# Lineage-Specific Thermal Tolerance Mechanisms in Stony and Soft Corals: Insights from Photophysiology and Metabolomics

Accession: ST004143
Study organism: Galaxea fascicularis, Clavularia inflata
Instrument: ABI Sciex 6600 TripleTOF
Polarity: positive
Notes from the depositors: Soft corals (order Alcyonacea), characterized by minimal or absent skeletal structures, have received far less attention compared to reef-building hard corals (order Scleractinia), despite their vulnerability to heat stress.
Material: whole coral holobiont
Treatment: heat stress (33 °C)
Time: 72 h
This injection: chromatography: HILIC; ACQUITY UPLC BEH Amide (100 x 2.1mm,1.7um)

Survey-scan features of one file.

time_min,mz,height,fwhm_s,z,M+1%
5.35,244.049,3.9e6,9,-,-
5.35,438.128,2.8e6,3,-,-
5.35,422.151,2.6e6,3,-,-
5.35,504.149,2.5e6,4,-,-
5.35,80.050,2.3e6,11,-,-
5.35,149.027,1.8e6,3,-,-
5.35,514.156,1.8e6,4,-,-
5.35,539.176,1.8e6,3,-,-
5.35,404.635,1.7e6,3,2,66
5.35,482.167,1.7e6,3,-,-
5.35,370.128,1.5e6,6,-,-
5.35,218.139,1.1e6,7,-,-
5.35,430.149,1.1e6,3,-,-
5.36,114.091,7.8e6,11,1,11
5.36,303.155,4.8e6,4,-,-
5.36,72.081,3.4e6,11,-,-
5.36,333.166,1.8e6,4,-,-
5.36,301.139,1.3e6,6,-,-
5.36,233.113,1.2e6,6,-,-
5.37,129.074,5.1e6,10,-,-
5.37,258.149,3.6e6,4,-,-
5.37,164.128,3.5e6,26,-,-
5.37,184.058,2.0e6,10,-,-
5.37,142.086,1.3e6,24,-,-
5.37,259.152,1.2e6,3,-,-
5.37,101.073,1.2e6,7,-,-
5.37,119.060,8.0e5,10,-,-
5.38,132.077,8.4e6,3,-,-
5.38,172.097,8.8e5,6,-,-
5.38,222.134,7.9e5,5,-,-
5.39,196.133,7.6e6,5,1,19
5.39,254.161,2.3e6,6,-,-
5.39,363.213,1.1e6,3,-,-
5.39,106.086,1.1e6,7,-,-
5.41,146.091,8.3e6,8,1,9
5.41,146.093,4.1e6,8,-,-
5.41,274.105,3.6e6,3,-,-
5.41,98.060,3.0e6,21,-,-
5.41,276.155,2.2e6,4,-,-
5.41,309.100,1.3e6,5,-,-
5.41,171.063,1.2e6,3,-,-
5.41,110.060,9.6e5,31,-,-
5.42,194.117,8.9e6,7,1,14
5.42,190.107,4.5e6,7,-,-
5.42,160.088,4.3e6,15,-,-
5.42,183.062,3.2e6,6,-,-
5.42,298.137,1.8e6,4,-,-
5.42,201.087,1.5e6,21,-,-
5.42,143.036,1.1e6,15,-,-
5.42,237.146,8.1e5,3,-,-
5.43,250.053,2.9e6,17,-,-
5.43,219.098,1.3e6,9,-,-
5.43,266.031,1.2e6,16,-,-
5.44,118.086,9.2e6,7,-,-
5.44,146.075,8.1e6,4,-,-
5.44,201.123,1.8e6,4,-,-
5.44,186.112,1.7e6,4,-,-
5.44,202.108,1.7e6,36,-,-
5.44,189.088,7.9e5,6,-,-
5.45,126.077,8.5e6,8,-,-
5.45,156.102,3.8e6,4,-,-
5.45,117.066,3.4e6,5,-,-
5.45,76.076,9.8e5,3,-,-
5.46,207.068,2.9e6,3,-,-
5.46,160.133,2.1e6,3,-,-
5.46,182.092,1.6e6,19,-,-
5.46,177.066,1.1e6,25,-,-
5.46,145.050,8.8e5,3,-,-
5.46,190.119,7.9e5,3,-,-
5.47,101.079,1.1e7,9,-,-
5.47,291.130,6.7e6,8,1,10
5.47,99.055,5.7e6,9,-,-
5.47,112.062,3.7e6,5,-,-
5.47,377.138,2.6e6,10,-,-
5.47,306.155,2.6e6,3,-,-
5.47,163.098,2.2e6,30,-,-
5.47,164.093,2.1e6,50,-,-
5.47,186.035,1.6e6,5,-,-
5.47,173.128,1.1e6,6,-,-
5.47,86.097,1.0e6,5,-,-
5.47,206.139,9.2e5,6,-,-
5.47,408.043,8.7e5,9,-,-
5.48,183.076,2.1e6,5,-,-
5.48,214.144,2.0e6,10,-,-
5.48,181.097,1.9e6,7,-,-
5.48,291.166,1.8e6,4,-,-
5.48,196.097,1.4e6,5,-,-
5.48,322.990,1.2e6,9,-,-
5.48,275.160,1.1e6,3,-,-
5.48,240.124,9.3e5,6,-,-
5.48,223.041,8.8e5,12,-,-
5.48,549.201,8.7e5,7,-,-
5.49,177.126,8.3e6,3,-,-
5.49,85.029,7.0e6,3,-,-
5.49,247.004,1.1e6,8,-,-
5.49,127.062,9.2e5,25,-,-
5.49,178.097,8.5e5,24,-,-
5.50,140.002,1.0e7,20,1,8
5.50,252.144,1.4e6,5,-,-
5.50,272.035,1.1e6,12,-,-
